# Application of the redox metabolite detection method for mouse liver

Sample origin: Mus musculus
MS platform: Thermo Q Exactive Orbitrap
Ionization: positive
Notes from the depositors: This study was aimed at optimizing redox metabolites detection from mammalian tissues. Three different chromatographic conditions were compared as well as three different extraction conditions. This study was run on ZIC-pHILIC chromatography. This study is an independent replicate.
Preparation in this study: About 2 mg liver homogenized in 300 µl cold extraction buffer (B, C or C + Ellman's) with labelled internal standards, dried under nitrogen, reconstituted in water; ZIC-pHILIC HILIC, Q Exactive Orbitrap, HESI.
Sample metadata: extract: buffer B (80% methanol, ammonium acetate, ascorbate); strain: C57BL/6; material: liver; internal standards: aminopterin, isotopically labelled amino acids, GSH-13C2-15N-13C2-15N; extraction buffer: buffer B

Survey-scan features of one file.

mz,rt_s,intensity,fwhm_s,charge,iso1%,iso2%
160.025,320,4.1e4,20,-,-,-
200.128,320,3.9e4,41,-,-,-
526.206,320,3.9e4,22,-,-,-
417.376,320,2.6e4,9,-,-,-
121.028,320,2.5e4,12,-,-,-
180.160,320,2.5e4,15,-,-,-
688.155,321,1.3e5,30,1,31,-
228.098,321,1.0e5,21,-,-,-
178.086,321,5.4e4,29,-,-,-
222.113,321,3.9e4,26,-,-,-
601.523,321,3.1e4,20,-,-,-
410.186,321,2.7e4,12,-,-,-
376.060,321,2.7e4,11,-,-,-
247.227,321,2.7e4,14,-,-,-
173.154,321,2.6e4,32,-,-,-
464.144,321,2.4e4,13,-,-,-
200.054,323,8.6e4,26,-,-,-
111.055,323,6.3e4,20,-,-,-
356.222,323,3.2e4,14,-,-,-
710.137,323,3.0e4,12,-,-,-
149.014,323,2.7e4,26,-,-,-
173.092,324,1.4e5,23,-,-,-
268.140,324,9.5e4,12,-,-,-
226.159,324,3.7e4,48,-,-,-
172.141,324,3.1e4,27,-,-,-
305.171,324,2.6e4,20,-,-,-
143.154,326,8.3e4,54,-,-,-
256.097,326,7.0e4,21,-,-,-
304.205,326,2.3e4,11,-,-,-
849.771,329,2.5e4,11,-,-,-
144.095,330,7.8e4,15,-,-,-
209.092,330,6.9e4,20,-,-,-
132.096,330,5.0e4,17,-,-,-
144.107,330,4.1e4,11,-,-,-
129.066,330,3.8e4,23,-,-,-
509.324,330,2.7e4,12,-,-,-
192.066,330,2.5e4,8,-,-,-
91.054,330,2.3e4,18,-,-,-
261.121,332,5.2e4,32,-,-,-
602.462,332,4.3e4,17,-,-,-
200.176,332,3.2e4,6,-,-,-
136.076,332,3.0e4,18,-,-,-
616.477,332,2.9e4,18,-,-,-
537.355,332,2.5e4,18,-,-,-
195.088,332,2.4e4,11,-,-,-
144.096,333,9.4e4,17,-,-,-
132.097,333,6.4e4,20,-,-,-
493.350,333,5.0e4,36,-,-,-
177.055,333,3.3e4,42,-,-,-
143.040,333,2.6e4,17,-,-,-
176.066,335,3.0e5,23,1,11,-
168.077,335,2.6e5,21,1,12,-
144.097,335,1.0e5,14,-,-,-
250.051,335,8.5e4,24,-,-,-
132.098,335,6.7e4,12,-,-,-
202.155,335,5.4e4,17,-,-,-
521.381,335,4.9e4,33,-,-,-
630.493,335,4.1e4,23,-,-,-
170.165,335,3.9e4,50,-,-,-
330.079,335,3.5e4,15,-,-,-
313.100,335,3.5e4,9,-,-,-
319.284,335,3.3e4,36,-,-,-
216.058,336,1.1e5,27,-,-,-
329.142,336,9.1e4,14,-,-,-
259.103,336,5.4e4,17,-,-,-
145.099,336,5.3e4,18,-,-,-
270.315,336,4.0e4,51,-,-,-
282.030,336,3.7e4,23,-,-,-
207.057,336,3.2e4,29,-,-,-
321.042,336,3.2e4,9,-,-,-
281.085,336,3.2e4,6,-,-,-
273.253,336,3.1e4,21,-,-,-
211.169,336,2.9e4,35,-,-,-
780.551,336,2.7e4,17,-,-,-
256.175,336,2.6e4,11,-,-,-
405.299,336,2.4e4,9,-,-,-
156.077,338,1.1e5,23,-,-,-
220.069,338,5.4e4,17,-,-,-
217.068,339,1.1e5,15,-,-,-
144.109,339,6.6e4,9,-,-,-
207.080,339,6.4e4,26,-,-,-
129.139,339,4.2e4,39,-,-,-
354.124,339,3.6e4,20,-,-,-
133.099,339,3.4e4,12,-,-,-
337.143,339,3.0e4,36,-,-,-
127.075,339,3.0e4,18,-,-,-
85.028,341,1.1e5,6,-,-,-
319.140,341,6.1e4,27,-,-,-
139.018,341,6.0e4,152,-,-,-
380.241,341,5.5e4,72,-,-,-
219.170,341,4.3e4,11,-,-,-
157.061,341,3.5e4,11,-,-,-
241.079,342,1.2e5,17,-,-,-
432.087,342,1.0e5,16,-,-,-
232.129,342,5.3e4,18,-,-,-
283.128,342,3.9e4,17,-,-,-
279.180,342,2.5e4,26,-,-,-
174.992,344,4.8e4,96,-,-,-
110.071,344,4.5e4,18,-,-,-
178.036,344,4.3e4,92,-,-,-
